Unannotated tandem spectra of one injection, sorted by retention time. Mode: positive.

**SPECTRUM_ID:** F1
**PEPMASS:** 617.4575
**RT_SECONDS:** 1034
peak_mz | INTENSITY
---: | ---:
287.1957 | 1.00
288.1994 | 0.43
353.2730 | 0.30
354.2828 | 0.22
488.3318 | 0.13
284.1934 | 0.11
256.0980 | 0.11
278.9797 | 0.11
186.1249 | 0.11
142.0265 | 0.11

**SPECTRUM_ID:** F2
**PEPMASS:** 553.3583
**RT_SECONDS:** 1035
peak_mz | INTENSITY
---: | ---:
551.3918 | 1.00
287.1941 | 0.61
367.2435 | 0.49
395.2368 | 0.28
115.0967 | 0.21
515.5524 | 0.20
209.1089 | 0.15
288.1954 | 0.15
511.3220 | 0.15
491.2118 | 0.15

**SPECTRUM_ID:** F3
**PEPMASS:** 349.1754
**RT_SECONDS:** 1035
peak_mz | INTENSITY
---: | ---:
287.1972 | 1.00
288.1955 | 0.94
332.3037 | 0.94
310.2169 | 0.88
313.2885 | 0.87
347.2944 | 0.73
313.2638 | 0.71
325.1729 | 0.69
347.2521 | 0.67
347.2108 | 0.56

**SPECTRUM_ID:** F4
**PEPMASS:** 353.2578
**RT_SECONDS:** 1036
peak_mz | INTENSITY
---: | ---:
287.1946 | 1.00
249.2138 | 0.20
200.7864 | 0.19
337.1071 | 0.18
98.0576 | 0.17
191.1823 | 0.17
278.2686 | 0.17
286.2101 | 0.17
288.1972 | 0.17
315.1517 | 0.17

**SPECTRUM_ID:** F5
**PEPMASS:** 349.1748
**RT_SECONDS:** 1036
peak_mz | INTENSITY
---: | ---:
338.1604 | 1.00
347.1390 | 0.96
146.8969 | 0.94
151.1098 | 0.92
287.1942 | 0.88
110.0979 | 0.85
106.9175 | 0.81
249.1053 | 0.79
344.3042 | 0.67
347.1650 | 0.67

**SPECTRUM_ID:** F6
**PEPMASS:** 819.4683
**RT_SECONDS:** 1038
peak_mz | INTENSITY
---: | ---:
622.3682 | 1.00
423.2315 | 0.80
239.1309 | 0.71
406.2322 | 0.40
621.3564 | 0.39
603.3677 | 0.38
662.6567 | 0.33
817.4700 | 0.33
223.0338 | 0.31
745.0453 | 0.30

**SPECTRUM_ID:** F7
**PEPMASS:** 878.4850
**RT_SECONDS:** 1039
peak_mz | INTENSITY
---: | ---:
217.1043 | 1.00
518.2719 | 0.59
607.3389 | 0.57
677.4169 | 0.51
423.2323 | 0.49
311.2905 | 0.48
478.2591 | 0.44
164.0035 | 0.40
772.6835 | 0.38
851.0372 | 0.37

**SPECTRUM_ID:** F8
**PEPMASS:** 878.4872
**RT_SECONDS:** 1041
peak_mz | INTENSITY
---: | ---:
218.1071 | 1.00
421.2064 | 0.91
478.2604 | 0.91
876.4943 | 0.84
423.2334 | 0.65
676.3830 | 0.63
265.9637 | 0.60
478.3103 | 0.57
699.8229 | 0.57
704.7653 | 0.55

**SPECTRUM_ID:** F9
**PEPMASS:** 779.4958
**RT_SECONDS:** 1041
peak_mz | INTENSITY
---: | ---:
158.9626 | 1.00
519.3145 | 0.60
226.9545 | 0.56
423.1519 | 0.44
292.1156 | 0.41
770.4330 | 0.40
777.4376 | 0.37
725.6382 | 0.36
635.9193 | 0.35
427.3273 | 0.35

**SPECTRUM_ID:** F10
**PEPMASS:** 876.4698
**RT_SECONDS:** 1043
peak_mz | INTENSITY
---: | ---:
605.3287 | 1.00
676.3790 | 0.87
265.9663 | 0.76
478.2609 | 0.71
421.2159 | 0.64
415.7545 | 0.55
240.1321 | 0.46
203.9232 | 0.45
429.2015 | 0.40
854.0242 | 0.40

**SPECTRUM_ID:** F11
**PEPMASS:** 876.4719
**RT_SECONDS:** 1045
peak_mz | INTENSITY
---: | ---:
217.1039 | 1.00
606.3343 | 0.46
421.2175 | 0.40
405.2179 | 0.31
478.2517 | 0.28
676.3733 | 0.27
605.3240 | 0.24
140.9915 | 0.22
273.1720 | 0.21
449.1637 | 0.21

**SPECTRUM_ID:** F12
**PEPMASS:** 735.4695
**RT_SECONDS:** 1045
peak_mz | INTENSITY
---: | ---:
500.3941 | 1.00
236.1240 | 0.92
381.2622 | 0.88
331.8721 | 0.86
389.8878 | 0.85
243.2078 | 0.80
254.1869 | 0.79
302.2478 | 0.77
305.1441 | 0.77
331.0640 | 0.77

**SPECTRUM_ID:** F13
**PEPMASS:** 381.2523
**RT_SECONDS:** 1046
peak_mz | INTENSITY
---: | ---:
379.2807 | 1.00
313.2079 | 0.17
321.2411 | 0.06
259.9759 | 0.06
145.0451 | 0.05
300.2499 | 0.05
300.2787 | 0.05
325.1729 | 0.05
203.0261 | 0.05
299.2070 | 0.04

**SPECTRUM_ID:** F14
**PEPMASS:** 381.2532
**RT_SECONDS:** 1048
peak_mz | INTENSITY
---: | ---:
379.2804 | 1.00
313.2068 | 0.13
299.2606 | 0.13
321.2349 | 0.09
314.2090 | 0.06

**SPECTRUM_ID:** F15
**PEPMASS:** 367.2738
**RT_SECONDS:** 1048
peak_mz | INTENSITY
---: | ---:
100.0962 | 1.00
308.9005 | 0.95
235.7451 | 0.91
305.1514 | 0.86
172.9914 | 0.84
341.1757 | 0.84
365.2779 | 0.84
159.0332 | 0.77
199.0387 | 0.74
321.2371 | 0.74

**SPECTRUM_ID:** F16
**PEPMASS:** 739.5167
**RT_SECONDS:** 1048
peak_mz | INTENSITY
---: | ---:
381.2611 | 1.00
382.2648 | 0.21
379.2802 | 0.12
383.2634 | 0.04
380.2808 | 0.03
299.2509 | 0.02
313.2114 | 0.02
735.4847 | 0.02
736.4893 | 0.01
381.1961 | 0.01

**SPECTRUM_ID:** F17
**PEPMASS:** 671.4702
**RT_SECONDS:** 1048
peak_mz | INTENSITY
---: | ---:
313.2090 | 1.00
381.2616 | 0.17
314.2104 | 0.15
325.2665 | 0.08
567.5067 | 0.07
315.1526 | 0.07
243.9369 | 0.07
607.3527 | 0.07
152.8027 | 0.06
382.2636 | 0.06

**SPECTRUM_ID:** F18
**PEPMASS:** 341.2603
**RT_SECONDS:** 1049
peak_mz | INTENSITY
---: | ---:
339.2931 | 1.00
327.2954 | 0.63
339.2468 | 0.61
151.1440 | 0.55
192.8757 | 0.54
295.7057 | 0.48
253.2486 | 0.46
339.3252 | 0.46
77.0327 | 0.44
137.1318 | 0.42

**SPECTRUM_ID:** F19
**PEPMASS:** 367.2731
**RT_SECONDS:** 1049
peak_mz | INTENSITY
---: | ---:
119.0942 | 1.00
148.9886 | 0.97
70.0584 | 0.74
161.9683 | 0.72
184.8831 | 0.72
225.0358 | 0.72
232.9358 | 0.72
181.0633 | 0.70
215.0044 | 0.70
365.2181 | 0.70

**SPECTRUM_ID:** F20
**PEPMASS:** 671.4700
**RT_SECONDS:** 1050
peak_mz | INTENSITY
---: | ---:
313.2107 | 1.00
381.2539 | 0.19
314.2139 | 0.17
315.1557 | 0.11
382.2593 | 0.09
669.4463 | 0.07
121.1053 | 0.06
100.9703 | 0.06
181.9530 | 0.06
384.9518 | 0.06

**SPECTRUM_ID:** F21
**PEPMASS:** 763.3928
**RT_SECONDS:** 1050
peak_mz | INTENSITY
---: | ---:
691.3519 | 1.00
592.2998 | 0.61
692.3552 | 0.57
719.3755 | 0.56
500.3937 | 0.39
720.3878 | 0.33
664.3364 | 0.33
520.2675 | 0.27
521.2618 | 0.25
393.1938 | 0.24

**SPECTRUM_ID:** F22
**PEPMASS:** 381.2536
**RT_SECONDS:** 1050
peak_mz | INTENSITY
---: | ---:
379.2820 | 1.00
299.2591 | 0.14
321.2355 | 0.12
313.2137 | 0.11
258.0635 | 0.07
362.7977 | 0.07
307.9110 | 0.07
207.1821 | 0.07
183.0122 | 0.06
297.7421 | 0.06

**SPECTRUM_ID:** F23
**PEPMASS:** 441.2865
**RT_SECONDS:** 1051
peak_mz | INTENSITY
---: | ---:
381.2544 | 1.00
382.2784 | 0.39
213.0881 | 0.38
278.2151 | 0.36
299.2513 | 0.33
296.3287 | 0.31
359.0073 | 0.31
371.1670 | 0.31
298.8077 | 0.30
429.0986 | 0.30

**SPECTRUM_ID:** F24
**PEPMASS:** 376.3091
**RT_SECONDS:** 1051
peak_mz | INTENSITY
---: | ---:
362.6802 | 1.00
256.8180 | 0.86
327.6973 | 0.86
219.2215 | 0.73
232.9022 | 0.73
311.1923 | 0.69
319.2152 | 0.66
265.1458 | 0.64
256.8435 | 0.61
266.3268 | 0.60

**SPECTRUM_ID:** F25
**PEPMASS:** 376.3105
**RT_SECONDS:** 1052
peak_mz | INTENSITY
---: | ---:
156.1372 | 1.00
320.1639 | 1.00
306.8990 | 0.94
315.1655 | 0.94
316.1592 | 0.91
142.9981 | 0.89
243.2513 | 0.89
315.1408 | 0.87
264.8834 | 0.85
244.1150 | 0.83

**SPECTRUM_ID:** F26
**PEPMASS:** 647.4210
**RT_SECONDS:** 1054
peak_mz | INTENSITY
---: | ---:
242.9252 | 1.00
265.9597 | 0.93
247.1188 | 0.67
643.9087 | 0.65
601.4291 | 0.63
349.9774 | 0.59
247.8389 | 0.56
564.4420 | 0.56
511.2090 | 0.53
511.5962 | 0.53

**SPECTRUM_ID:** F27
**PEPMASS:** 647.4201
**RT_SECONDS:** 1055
peak_mz | INTENSITY
---: | ---:
645.4964 | 1.00
100.9821 | 0.82
483.3293 | 0.78
413.7599 | 0.75
613.3752 | 0.75
147.1211 | 0.70
226.9477 | 0.69
417.2532 | 0.69
408.6864 | 0.67
261.1419 | 0.66

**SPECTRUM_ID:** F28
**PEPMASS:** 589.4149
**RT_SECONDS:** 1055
peak_mz | INTENSITY
---: | ---:
587.4075 | 1.00
173.0758 | 0.81
107.0861 | 0.67
402.8289 | 0.66
527.3234 | 0.58
158.9651 | 0.57
441.3306 | 0.57
517.5197 | 0.57
587.7975 | 0.55
313.2115 | 0.54

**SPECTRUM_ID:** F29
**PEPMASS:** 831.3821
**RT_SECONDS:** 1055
peak_mz | INTENSITY
---: | ---:
763.4096 | 1.00
764.4127 | 0.67
785.3942 | 0.38
765.4150 | 0.26
604.2794 | 0.20
173.0723 | 0.13
632.3301 | 0.12
766.3959 | 0.12
691.3515 | 0.12
592.3113 | 0.10

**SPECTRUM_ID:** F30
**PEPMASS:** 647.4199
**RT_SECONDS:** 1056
peak_mz | INTENSITY
---: | ---:
225.1044 | 1.00
509.4513 | 0.99
644.4074 | 0.92
510.4797 | 0.77
244.1400 | 0.71
645.5721 | 0.65
215.1473 | 0.64
313.8948 | 0.64
357.1522 | 0.64
533.1907 | 0.64

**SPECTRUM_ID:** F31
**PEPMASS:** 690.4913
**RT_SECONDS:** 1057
peak_mz | INTENSITY
---: | ---:
549.4889 | 1.00
550.4921 | 0.45
687.4465 | 0.22
687.4821 | 0.17
226.9521 | 0.14
688.4589 | 0.13
686.8651 | 0.13
280.2649 | 0.12
239.2362 | 0.10
688.4998 | 0.09

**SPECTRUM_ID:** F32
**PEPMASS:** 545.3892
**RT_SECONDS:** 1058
peak_mz | INTENSITY
---: | ---:
316.9526 | 1.00
245.1020 | 0.86
160.9869 | 0.83
161.1316 | 0.83
282.2904 | 0.79
479.1166 | 0.78
542.1119 | 0.78
174.0821 | 0.76
299.1658 | 0.74
475.7721 | 0.74

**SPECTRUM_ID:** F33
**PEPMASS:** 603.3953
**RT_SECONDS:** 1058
peak_mz | INTENSITY
---: | ---:
468.4289 | 1.00
226.9448 | 0.90
262.2242 | 0.87
523.5192 | 0.84
158.9592 | 0.83
149.1295 | 0.78
441.2907 | 0.78
472.3442 | 0.76
557.3907 | 0.76
173.0734 | 0.75

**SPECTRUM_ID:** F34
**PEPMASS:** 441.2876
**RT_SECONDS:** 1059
peak_mz | INTENSITY
---: | ---:
438.2917 | 1.00
184.9937 | 0.89
339.9922 | 0.84
439.3835 | 0.84
438.2542 | 0.82
253.0455 | 0.81
439.3174 | 0.79
63.8880 | 0.74
199.0688 | 0.74
255.1617 | 0.74

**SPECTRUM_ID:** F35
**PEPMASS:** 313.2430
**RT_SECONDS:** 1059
peak_mz | INTENSITY
---: | ---:
313.2470 | 1.00
311.6766 | 0.07
190.0441 | 0.06
181.1534 | 0.05
234.2404 | 0.05
158.9274 | 0.05
311.2666 | 0.05
253.2323 | 0.05
226.0427 | 0.04
299.1549 | 0.04

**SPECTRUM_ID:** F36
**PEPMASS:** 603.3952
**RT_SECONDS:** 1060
peak_mz | INTENSITY
---: | ---:
313.2076 | 1.00
101.0561 | 0.38
218.0764 | 0.36
541.9997 | 0.35
300.2162 | 0.34
455.3345 | 0.34
304.2682 | 0.34
527.3370 | 0.33
286.9920 | 0.32
537.8050 | 0.32

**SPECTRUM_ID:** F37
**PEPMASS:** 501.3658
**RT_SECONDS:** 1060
peak_mz | INTENSITY
---: | ---:
499.2513 | 1.00
499.3750 | 0.72
199.1197 | 0.64
498.3166 | 0.58
271.8410 | 0.57
441.3020 | 0.54
251.9322 | 0.51
441.2661 | 0.50
442.3136 | 0.49
192.0359 | 0.48

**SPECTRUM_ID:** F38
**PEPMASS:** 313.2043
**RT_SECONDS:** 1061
peak_mz | INTENSITY
---: | ---:
69.9314 | 1.00
182.1669 | 0.98
311.2497 | 0.96
171.1316 | 0.94
213.1976 | 0.94
270.2377 | 0.88
199.1696 | 0.83

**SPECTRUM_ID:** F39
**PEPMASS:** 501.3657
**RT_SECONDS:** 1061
peak_mz | INTENSITY
---: | ---:
501.3716 | 1.00
499.2356 | 0.09
499.3755 | 0.09
226.1018 | 0.07
129.9860 | 0.07
492.3086 | 0.07
419.6539 | 0.06
441.3004 | 0.06
498.2620 | 0.06
407.3221 | 0.06

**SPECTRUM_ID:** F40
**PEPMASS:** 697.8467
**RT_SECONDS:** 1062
peak_mz | INTENSITY
---: | ---:
433.1833 | 1.00
598.3010 | 0.74
172.1336 | 0.71
599.4987 | 0.64
694.3536 | 0.64
592.3177 | 0.61
632.2842 | 0.60
695.3422 | 0.59
273.1527 | 0.49
201.1039 | 0.48

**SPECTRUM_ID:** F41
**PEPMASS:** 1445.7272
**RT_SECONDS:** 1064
peak_mz | INTENSITY
---: | ---:
455.1701 | 1.00
1373.7352 | 0.57
1372.7284 | 0.53
456.1761 | 0.47
1441.7140 | 0.47
644.2739 | 0.44
1374.7472 | 0.42
1440.7397 | 0.40
1442.7394 | 0.37
872.4402 | 0.28

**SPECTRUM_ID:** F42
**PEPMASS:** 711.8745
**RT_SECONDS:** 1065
peak_mz | INTENSITY
---: | ---:
367.2798 | 1.00
368.2845 | 0.30
711.8845 | 0.17
200.1268 | 0.06
709.1657 | 0.06
369.2863 | 0.06
343.2232 | 0.06
172.1342 | 0.05
549.4876 | 0.04
272.1529 | 0.04

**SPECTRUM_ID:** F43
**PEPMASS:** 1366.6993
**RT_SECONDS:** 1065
peak_mz | INTENSITY
---: | ---:
226.9474 | 1.00
1021.2800 | 0.88
722.8392 | 0.84
1328.3613 | 0.84
407.2630 | 0.82
441.2843 | 0.82
539.2413 | 0.81
958.9955 | 0.81
367.2892 | 0.77
1008.4147 | 0.77

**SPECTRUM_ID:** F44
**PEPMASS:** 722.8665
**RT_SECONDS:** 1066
peak_mz | INTENSITY
---: | ---:
687.3788 | 1.00
686.8646 | 0.72
719.4591 | 0.55
685.4163 | 0.54
301.1365 | 0.48
547.3565 | 0.46
688.3765 | 0.45
672.8714 | 0.44
587.7935 | 0.43
233.0542 | 0.41

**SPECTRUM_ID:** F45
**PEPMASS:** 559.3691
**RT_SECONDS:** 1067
peak_mz | INTENSITY
---: | ---:
517.2586 | 1.00
354.2767 | 0.88
557.3530 | 0.86
298.1717 | 0.74
373.2753 | 0.74
459.2554 | 0.73
201.1446 | 0.67
506.4640 | 0.64
202.0546 | 0.63
483.7895 | 0.63

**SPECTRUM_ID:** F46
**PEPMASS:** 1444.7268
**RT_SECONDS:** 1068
peak_mz | INTENSITY
---: | ---:
367.2802 | 1.00
1372.7125 | 0.82
890.5936 | 0.54
654.3077 | 0.53
1373.7405 | 0.46
779.3542 | 0.43
362.9192 | 0.41
549.5146 | 0.41
827.0485 | 0.41
559.2153 | 0.39

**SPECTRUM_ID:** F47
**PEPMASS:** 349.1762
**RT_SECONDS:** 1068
peak_mz | INTENSITY
---: | ---:
278.2983 | 1.00
328.3007 | 0.98
347.1833 | 0.89
245.9190 | 0.87
272.2682 | 0.86
291.1845 | 0.82
151.0974 | 0.79
235.9131 | 0.76
110.1020 | 0.73
132.1080 | 0.71

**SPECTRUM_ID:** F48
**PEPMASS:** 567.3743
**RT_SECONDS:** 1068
peak_mz | INTENSITY
---: | ---:
409.2483 | 1.00
381.2556 | 0.96
282.2368 | 0.89
223.1210 | 0.82
565.4266 | 0.78
503.2708 | 0.70
166.0953 | 0.68
265.1588 | 0.64
281.0911 | 0.63
226.9477 | 0.60

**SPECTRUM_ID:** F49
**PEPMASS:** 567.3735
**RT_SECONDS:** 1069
peak_mz | INTENSITY
---: | ---:
409.2520 | 1.00
381.2552 | 0.94
385.4398 | 0.74
296.1232 | 0.73
223.0901 | 0.70
311.1501 | 0.56
209.1165 | 0.54
226.9446 | 0.54
393.2513 | 0.54
410.2518 | 0.53

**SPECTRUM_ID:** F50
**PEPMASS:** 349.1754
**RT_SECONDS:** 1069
peak_mz | INTENSITY
---: | ---:
329.2954 | 1.00
347.2906 | 0.92
168.1330 | 0.76
325.2123 | 0.72
347.2185 | 0.72
237.2416 | 0.64
274.3312 | 0.58
229.7387 | 0.55
275.1626 | 0.55
297.9893 | 0.53

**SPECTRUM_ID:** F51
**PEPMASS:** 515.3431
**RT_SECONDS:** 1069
peak_mz | INTENSITY
---: | ---:
135.0339 | 1.00
183.1819 | 0.94
313.0066 | 0.92
211.0793 | 0.88
281.1844 | 0.88
512.8398 | 0.88
492.2843 | 0.86
295.1581 | 0.84
501.0671 | 0.84
512.3981 | 0.82

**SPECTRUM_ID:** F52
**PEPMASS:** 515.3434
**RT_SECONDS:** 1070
peak_mz | INTENSITY
---: | ---:
513.2838 | 1.00
512.3068 | 0.78
415.0245 | 0.66
309.9015 | 0.62
483.3472 | 0.61
313.2039 | 0.58
416.0348 | 0.57
510.0580 | 0.57
454.2866 | 0.52
329.1979 | 0.48

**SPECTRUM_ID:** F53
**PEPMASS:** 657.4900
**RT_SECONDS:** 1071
peak_mz | INTENSITY
---: | ---:
313.2092 | 1.00
314.2139 | 0.17
442.2932 | 0.15
521.4533 | 0.13
315.2216 | 0.12
177.1205 | 0.10
315.1549 | 0.10
172.1363 | 0.09
233.7657 | 0.09
316.1530 | 0.09

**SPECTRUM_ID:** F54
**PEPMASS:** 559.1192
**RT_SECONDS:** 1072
peak_mz | INTENSITY
---: | ---:
373.1024 | 1.00
557.4214 | 0.65
357.0624 | 0.54
485.7929 | 0.52
197.9844 | 0.47
364.1758 | 0.46
533.1868 | 0.45
297.9212 | 0.45
555.3781 | 0.44
267.0489 | 0.42

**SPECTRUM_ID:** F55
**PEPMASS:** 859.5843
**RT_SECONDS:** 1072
peak_mz | INTENSITY
---: | ---:
441.2964 | 1.00
442.3022 | 0.31
443.3027 | 0.11
422.2456 | 0.07
268.2570 | 0.06
515.3454 | 0.06
537.2943 | 0.06
517.1724 | 0.05
770.6005 | 0.05
439.3520 | 0.05

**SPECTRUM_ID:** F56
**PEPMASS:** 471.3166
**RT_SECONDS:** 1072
peak_mz | INTENSITY
---: | ---:
469.3289 | 1.00
265.9743 | 0.85
469.3751 | 0.80
155.0971 | 0.65
400.6756 | 0.62
198.1275 | 0.55
367.2780 | 0.52
382.1300 | 0.52
142.0668 | 0.49
327.2837 | 0.49

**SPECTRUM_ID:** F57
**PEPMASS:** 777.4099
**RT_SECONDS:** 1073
peak_mz | INTENSITY
---: | ---:
606.2994 | 1.00
634.3389 | 0.76
680.3540 | 0.73
431.9162 | 0.61
321.1377 | 0.55
507.2716 | 0.55
407.2296 | 0.54
417.3237 | 0.54
523.9483 | 0.53
691.3453 | 0.53

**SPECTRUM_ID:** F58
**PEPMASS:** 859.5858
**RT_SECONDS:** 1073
peak_mz | INTENSITY
---: | ---:
441.2964 | 1.00
442.3001 | 0.28
443.3107 | 0.10
441.2473 | 0.09
315.1521 | 0.07
857.1822 | 0.07
404.4017 | 0.06
411.0209 | 0.06
457.3091 | 0.06
403.2978 | 0.05

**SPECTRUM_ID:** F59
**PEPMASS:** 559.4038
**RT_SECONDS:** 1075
peak_mz | INTENSITY
---: | ---:
173.0784 | 1.00
301.2177 | 0.50
539.3740 | 0.29
213.1202 | 0.27
162.0087 | 0.26
375.1273 | 0.25
499.2747 | 0.25
557.3698 | 0.25
177.1629 | 0.24
213.1667 | 0.24

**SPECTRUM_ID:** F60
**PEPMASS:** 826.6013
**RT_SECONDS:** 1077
peak_mz | INTENSITY
---: | ---:
408.3073 | 1.00
441.2945 | 0.47
250.1755 | 0.36
409.3095 | 0.35
266.1704 | 0.32
221.1761 | 0.24
362.2977 | 0.15
442.3017 | 0.15
410.3168 | 0.13
824.5489 | 0.13

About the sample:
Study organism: Microbial and fungal isolates from lichen
Mass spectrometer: maXis
Material: agar culture extract
Project: Lichen isolates
MassIVE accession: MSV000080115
